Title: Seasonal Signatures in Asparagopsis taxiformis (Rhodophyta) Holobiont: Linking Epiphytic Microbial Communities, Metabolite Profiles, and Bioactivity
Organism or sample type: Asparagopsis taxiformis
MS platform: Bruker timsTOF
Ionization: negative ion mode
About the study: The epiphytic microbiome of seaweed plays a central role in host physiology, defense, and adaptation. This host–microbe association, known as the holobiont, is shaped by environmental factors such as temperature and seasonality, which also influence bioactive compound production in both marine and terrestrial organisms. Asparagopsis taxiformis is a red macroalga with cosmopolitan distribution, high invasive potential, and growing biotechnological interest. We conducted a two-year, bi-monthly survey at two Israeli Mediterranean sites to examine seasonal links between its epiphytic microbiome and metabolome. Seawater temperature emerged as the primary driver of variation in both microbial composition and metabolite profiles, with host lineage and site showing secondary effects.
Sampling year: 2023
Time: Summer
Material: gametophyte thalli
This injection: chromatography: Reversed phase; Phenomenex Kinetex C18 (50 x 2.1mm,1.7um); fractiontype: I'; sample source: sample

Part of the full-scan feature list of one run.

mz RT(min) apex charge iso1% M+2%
162.960 0.26 1.5e3 - - -
272.884 0.26 1.1e3 - - -
350.870 0.29 1.2e3 - - -
143.916 0.31 1.4e3 - - -
322.864 0.33 1.2e3 - - -
260.982 0.48 2.7e3 - - -
117.005 0.60 2.7e3 - - -
274.994 0.63 2.9e3 - - -
236.992 0.63 2.8e3 - - -
474.993 0.63 2.6e3 - - -
459.016 0.63 2.3e3 - - -
131.003 0.63 1.8e3 - - -
360.977 0.66 2.6e3 - - -
180.842 0.68 1.5e3 - - -
178.844 0.68 1.3e3 - - -
140.919 0.72 2.8e3 - - -
168.947 0.74 1.7e3 - - -
408.776 0.84 1.6e3 - - -
309.824 0.84 1.2e3 - - -
148.962 1.04 2.0e3 - - -
718.315 1.08 1.3e3 - - -
190.919 1.15 1.4e3 - - -
314.879 1.18 1.2e3 - - -
291.870 1.34 1.4e3 - - -
211.918 1.34 1.2e3 - - -
280.906 1.41 1.4e3 - - -
100.973 1.49 1.2e3 - - -
219.907 1.51 1.8e3 - - -
190.919 1.53 1.7e3 - - -
324.856 1.53 1.4e3 - - -
282.871 1.53 1.4e3 - - -
298.902 1.61 1.7e3 - - -
404.781 1.65 1.3e3 - - -
232.897 1.68 1.5e3 - - -
327.864 1.70 1.6e3 - - -
352.839 1.70 1.6e3 - - -
100.973 1.70 1.4e3 - - -
252.893 1.73 2.0e3 - - -
344.852 1.73 1.6e3 - - -
324.856 1.80 1.2e3 - - -
280.905 1.82 1.4e3 - - -
718.316 1.83 1.2e3 - - -
322.863 1.89 2.5e3 - - -
172.843 1.94 1.5e3 - - -
298.902 1.97 1.5e3 - - -
285.879 1.99 2.1e3 - - -
255.233 2.01 1.9e3 - - -
198.954 2.13 1.6e3 - - -
280.904 2.16 1.4e3 - - -
100.973 2.23 1.2e3 - - -
305.875 2.33 1.7e3 - - -
388.835 2.35 2.3e3 - - -
262.908 2.38 1.5e3 - - -
134.924 2.40 1.3e3 - - -
280.905 2.45 1.3e3 - - -
338.861 2.48 1.6e3 - - -
100.986 2.57 1.3e3 - - -
294.904 2.57 1.2e3 - - -
198.954 2.59 1.5e3 - - -
117.929 2.67 1.4e3 - - -
255.901 2.78 1.4e3 - - -
308.884 2.83 1.7e3 - - -
285.879 2.83 1.4e3 - - -
280.904 2.84 1.3e3 - - -
252.893 2.84 1.1e3 - - -
132.982 2.86 1.4e3 - - -
305.875 2.91 1.4e3 - - -
134.924 2.98 1.4e3 - - -
246.929 3.03 1.3e3 - - -
198.954 3.05 1.8e3 - - -
338.862 3.05 1.2e3 - - -
116.951 3.07 2.2e3 - - -
117.929 3.07 1.1e3 - - -
134.924 3.12 1.2e3 - - -
358.858 3.15 1.2e3 - - -
304.918 3.50 1.1e3 - - -
361.866 3.55 1.2e3 - - -
341.870 3.56 1.4e3 - - -
100.973 3.60 1.3e3 - - -
428.827 3.67 1.6e3 - - -
300.895 3.67 1.3e3 - - -
255.902 3.72 1.5e3 - - -
304.918 3.72 1.2e3 - - -
134.923 3.75 1.4e3 - - -
358.739 3.80 1.9e3 - - -
360.736 3.80 1.8e3 - - -
198.954 3.80 1.4e3 - - -
235.905 3.86 2.8e3 - - -
370.890 3.86 1.5e3 - - -
255.902 3.96 1.4e3 - - -
494.798 3.98 1.5e3 - - -
450.817 3.98 1.1e3 - - -
134.924 3.99 1.3e3 - - -
358.859 4.01 1.4e3 - - -
280.900 4.11 1.0e3 - - -
341.870 4.13 1.7e3 - - -
361.867 4.15 1.8e3 - - -
346.847 4.15 1.5e3 - - -
344.853 4.15 1.1e3 - - -
204.971 4.18 1.2e3 - - -
264.926 4.20 2.1e3 - - -
410.826 4.22 1.2e3 - - -
156.943 4.23 2.9e3 - - -
308.884 4.30 2.0e3 - - -
174.993 4.30 1.5e3 - - -
311.892 4.32 1.5e3 - - -
322.864 4.32 1.3e3 - - -
246.930 4.39 1.8e3 - - -
270.943 4.40 1.4e3 - - -
311.892 4.52 1.4e3 - - -
508.589 4.54 2.4e3 - - -
510.587 4.54 2.4e3 - - -
291.896 4.54 2.0e3 - - -
397.860 4.58 1.2e3 - - -
262.908 4.59 2.2e3 - - -
364.874 4.61 1.8e3 - - -
270.943 4.61 1.2e3 - - -
414.849 4.68 1.4e3 - - -
410.826 4.68 1.3e3 - - -
306.898 4.70 2.6e3 - - -
410.688 4.76 1.6e3 - - -
418.679 4.78 1.4e3 - - -
114.934 4.78 1.2e3 - - -
182.989 4.80 1.7e3 - - -
255.233 4.80 1.5e3 - - -
341.871 4.80 1.4e3 - - -
241.075 4.82 1.5e3 - - -
166.957 4.83 1.3e3 - - -
365.197 4.90 1.6e3 - - -
310.935 4.90 1.2e3 - - -
344.878 4.92 1.9e3 - - -
204.971 4.94 1.5e3 - - -
253.093 4.98 1.4e3 - - -
367.213 5.03 1.7e3 - - -
154.124 5.05 2.1e3 - - -
329.234 5.07 2.5e3 - - -
144.965 5.09 1.7e3 - - -
235.906 5.11 1.1e3 - - -
114.934 5.16 1.3e3 - - -
376.907 5.17 1.3e3 - - -
299.045 5.19 2.2e3 - - -
349.202 5.21 2.0e3 - - -
255.220 5.21 1.9e3 - - -
301.052 5.24 2.3e3 - - -
219.070 5.30 1.3e3 - - -
241.075 5.32 2.3e3 - - -
452.640 5.36 2.8e3 - - -
114.934 5.40 1.3e3 - - -
407.017 5.40 1.2e3 - - -
351.218 5.42 1.7e3 - - -
461.115 5.48 2.5e3 - - -
343.249 5.48 1.6e3 - - -
333.207 5.56 1.4e3 - - -
255.233 5.56 1.3e3 - - -
434.845 5.58 2.9e3 - - -
246.930 5.61 1.9e3 - - -
498.588 5.65 2.6e3 - - -
344.878 5.72 1.9e3 - - -
161.100 5.72 1.3e3 - - -
204.971 5.74 1.9e3 - - -
255.233 5.78 1.2e3 - - -
223.101 5.81 2.3e3 - - -
540.810 5.81 1.2e3 - - -
291.896 5.86 2.0e3 - - -
253.093 5.88 1.5e3 - - -
244.875 5.93 1.4e3 - - -
165.129 5.95 2.1e3 - - -
311.893 5.95 1.7e3 - - -
237.098 5.97 1.7e3 - - -
500.816 5.99 2.6e3 - - -
367.883 5.99 1.7e3 - - -
397.860 5.99 1.5e3 - - -
364.874 6.00 2.0e3 - - -
347.887 6.00 1.7e3 - - -
333.207 6.00 1.4e3 - - -
255.160 6.04 2.5e3 - - -
417.858 6.06 1.6e3 - - -
416.842 6.07 2.7e3 - - -
245.155 6.07 1.8e3 - - -
456.835 6.09 1.9e3 - - -
311.224 6.09 1.4e3 - - -
367.179 6.11 2.4e3 - - -
211.171 6.13 2.9e3 - - -
612.797 6.13 1.8e3 - - -
299.163 6.15 2.8e3 - - -
718.314 6.17 1.4e3 - - -
144.965 6.21 1.4e3 - - -
318.744 6.22 2.9e3 - - -
165.129 6.22 2.8e3 - - -
568.507 6.22 2.2e3 - - -
166.958 6.22 2.0e3 - - -
576.498 6.22 1.9e3 - - -
255.233 6.22 1.3e3 - - -
546.825 6.24 1.5e3 - - -
251.132 6.26 2.8e3 - - -
220.147 6.28 2.3e3 - - -
114.934 6.28 1.7e3 - - -
207.139 6.30 2.2e3 - - -
269.213 6.30 1.8e3 - - -
376.907 6.32 1.8e3 - - -
